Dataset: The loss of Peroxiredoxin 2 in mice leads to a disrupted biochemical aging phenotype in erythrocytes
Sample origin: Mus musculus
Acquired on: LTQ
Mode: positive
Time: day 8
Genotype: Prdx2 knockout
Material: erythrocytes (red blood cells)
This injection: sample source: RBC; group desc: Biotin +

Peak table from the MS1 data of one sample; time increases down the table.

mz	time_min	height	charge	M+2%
590.6	4.62	1.3e4	-	-
593.3	4.62	1.3e4	-	-
269.2	4.63	8.7e4	-	-
337.2	4.63	6.3e4	-	-
313.2	4.63	5.5e4	-	-
418.3	4.63	5.3e4	-	-
270.2	4.63	4.3e4	-	-
338.2	4.63	3.3e4	1	-
605.9	4.63	2.8e4	-	-
643.8	4.63	2.6e4	-	-
335.2	4.63	2.6e4	-	-
644.8	4.63	2.3e4	-	-
398.1	4.63	1.8e4	-	-
428.1	4.63	1.8e4	-	-
308.2	4.63	1.8e4	-	-
416.1	4.63	1.7e4	-	-
144.2	4.63	1.6e4	-	-
642.9	4.63	1.5e4	-	-
420.2	4.63	1.4e4	1	-
422.1	4.63	1.2e4	-	-
425.2	4.63	1.2e4	-	-
730.0	4.63	1.1e4	-	-
267.2	4.63	2.6e4	-	-
612.7	4.63	2.5e4	-	-
359.1	4.63	2.4e4	-	-
360.1	4.63	2.3e4	-	-
345.2	4.63	2.1e4	-	-
412.5	4.63	1.9e4	-	-
618.1	4.63	1.6e4	-	-
456.0	4.63	1.2e4	-	-
207.0	4.64	4.8e4	-	-
261.1	4.64	3.5e4	-	-
329.2	4.64	2.9e4	-	-
413.2	4.64	1.6e4	-	-
403.1	4.64	1.3e4	-	-
494.4	4.64	1.1e4	-	-
628.1	4.65	3.5e4	1	-
322.2	4.65	1.8e4	-	-
301.1	4.65	1.8e4	-	-
630.4	4.65	1.4e4	-	-
357.2	4.65	1.4e4	-	-
624.9	4.65	1.1e4	-	-
638.9	4.65	3.2e4	1	-
625.8	4.65	1.3e4	1	-
404.2	4.65	1.2e4	-	-
393.2	4.65	1.2e4	-	-
635.0	4.65	1.1e4	-	-
514.8	4.66	2.5e4	1	-
641.4	4.66	1.5e4	-	-
451.9	4.66	1.1e4	-	-
650.0	4.67	4.1e4	1	-
148.3	4.67	3.9e4	-	-
484.2	4.67	2.1e4	-	-
116.2	4.67	2.0e4	-	-
662.2	4.67	1.7e4	-	-
637.2	4.67	1.3e4	-	-
386.4	4.67	1.2e4	-	-
812.1	4.67	5.0e4	1	-
410.2	4.67	3.3e4	-	-
534.4	4.67	2.5e4	1	-
525.8	4.67	2.5e4	-	-
431.3	4.67	2.3e4	-	-
533.5	4.67	2.2e4	-	-
663.4	4.67	2.1e4	1	-
660.9	4.67	2.1e4	-	-
433.3	4.67	1.7e4	-	-
522.5	4.67	1.4e4	-	-
495.2	4.67	1.4e4	-	-
622.4	4.67	1.3e4	-	-
434.3	4.67	1.3e4	-	-
652.7	4.67	1.3e4	1	-
340.3	4.67	1.3e4	-	-
646.2	4.67	1.3e4	-	-
805.6	4.67	1.1e4	-	-
620.6	4.67	1.1e4	-	-
648.3	4.67	1.0e4	-	-
245.1	4.68	6.6e4	-	-
241.1	4.68	5.6e4	-	-
281.9	4.68	3.9e4	-	-
542.3	4.68	3.2e4	-	-
240.1	4.68	3.1e4	-	-
650.5	4.68	1.8e4	-	-
532.4	4.68	1.8e4	-	-
656.7	4.68	1.7e4	1	-
652.1	4.68	1.7e4	-	-
672.5	4.68	1.7e4	-	-
302.1	4.68	1.6e4	-	-
126.2	4.68	1.5e4	-	-
667.7	4.68	1.5e4	-	-
659.2	4.68	1.4e4	-	-
350.3	4.68	1.2e4	-	-
530.2	4.68	1.2e4	-	-
671.9	4.69	3.2e4	-	-
546.2	4.69	2.8e4	-	-
543.7	4.69	2.6e4	1	-
283.0	4.69	2.6e4	-	-
317.2	4.69	1.9e4	-	-
540.1	4.69	1.7e4	-	-
318.2	4.69	1.6e4	-	-
339.2	4.69	1.5e4	-	-
669.2	4.69	1.2e4	-	-
486.1	4.69	1.1e4	-	-
353.5	4.69	1.0e4	-	-
550.2	4.70	6.0e4	1	-
558.8	4.70	4.7e4	-	-
683.0	4.70	2.9e4	-	-
552.0	4.70	2.4e4	-	-
678.8	4.70	1.9e4	-	-
409.3	4.70	1.7e4	-	-
407.3	4.70	1.4e4	-	-
689.4	4.70	1.0e4	-	-
559.8	4.70	4.7e4	-	-
694.1	4.70	3.5e4	-	-
685.7	4.70	2.5e4	-	-
555.5	4.70	2.4e4	-	-
274.2	4.70	2.0e4	-	-
689.8	4.70	1.9e4	-	-
681.1	4.70	1.3e4	-	-
677.1	4.70	1.3e4	-	-
527.9	4.70	1.0e4	-	-
568.7	4.71	7.3e4	1	21
705.2	4.71	5.8e4	1	-
315.1	4.71	5.7e4	-	-
564.3	4.71	2.9e4	-	-
696.3	4.71	2.4e4	-	-
565.1	4.71	2.0e4	-	-
561.7	4.71	1.7e4	1	-
556.5	4.71	1.7e4	1	-
809.9	4.71	1.6e4	-	-
692.0	4.71	1.5e4	-	-
275.2	4.71	1.3e4	-	-
568.0	4.72	4.9e4	-	-
567.3	4.72	3.6e4	-	-
711.8	4.72	2.5e4	1	-
566.2	4.72	2.4e4	-	-
707.4	4.72	2.4e4	-	-
342.2	4.72	1.8e4	-	-
343.4	4.72	1.8e4	-	-
575.2	4.72	1.7e4	-	-
573.6	4.72	1.5e4	-	-
687.7	4.72	1.3e4	-	-
548.2	4.72	4.6e4	1	-
722.8	4.72	3.7e4	-	-
579.8	4.72	3.6e4	-	-
343.2	4.72	1.9e4	-	-
359.2	4.72	1.6e4	-	-
423.0	4.72	1.5e4	-	-
156.2	4.72	1.5e4	-	-
390.3	4.72	1.1e4	-	-
727.2	4.73	7.8e4	1	-
440.1	4.73	7.3e4	1	-
445.3	4.73	4.7e4	1	-
729.6	4.73	3.3e4	-	-
583.8	4.73	2.0e4	-	-
582.0	4.73	2.0e4	-	-
247.1	4.73	1.8e4	-	-
738.2	4.74	7.1e4	-	-
590.8	4.74	6.1e4	-	-
750.3	4.74	4.8e4	-	-
580.3	4.74	3.3e4	1	-
592.8	4.74	2.9e4	-	-
592.1	4.74	2.6e4	-	-
721.0	4.74	1.6e4	-	-
725.8	4.74	1.1e4	-	-
735.1	4.74	1.1e4	-	-
421.3	4.74	1.0e4	-	-
484.2	4.74	8.3e4	1	-
604.9	4.74	7.9e4	-	-
760.2	4.74	7.6e4	1	-
489.3	4.74	5.6e4	1	-
589.4	4.74	3.8e4	-	-
597.8	4.74	2.9e4	-	-
744.7	4.74	2.6e4	1	-
747.8	4.74	2.6e4	1	-
326.1	4.74	1.2e4	-	-
743.1	4.74	1.1e4	1	-
515.2	4.74	1.1e4	-	-
608.4	4.75	8.8e4	-	-
610.0	4.75	6.2e4	-	-
606.9	4.75	6.1e4	-	-
762.6	4.75	4.8e4	-	-
754.1	4.75	2.8e4	-	-
768.2	4.75	2.6e4	-	-
467.0	4.75	1.4e4	-	-
498.1	4.75	1.3e4	-	-
747.0	4.75	1.1e4	-	-
660.4	4.75	1.1e4	-	-
506.2	4.75	1.1e4	-	-
615.8	4.76	7.4e4	-	-
623.0	4.76	5.4e4	-	-
521.1	4.76	3.6e4	-	-
766.9	4.76	3.4e4	-	-
523.0	4.76	3.0e4	-	-
520.2	4.76	2.7e4	-	-
521.9	4.76	2.5e4	-	-
514.5	4.76	2.2e4	-	-
529.3	4.76	8.6e4	-	-
619.1	4.76	6.5e4	-	-
527.4	4.76	5.9e4	-	-
510.8	4.76	3.7e4	1	28
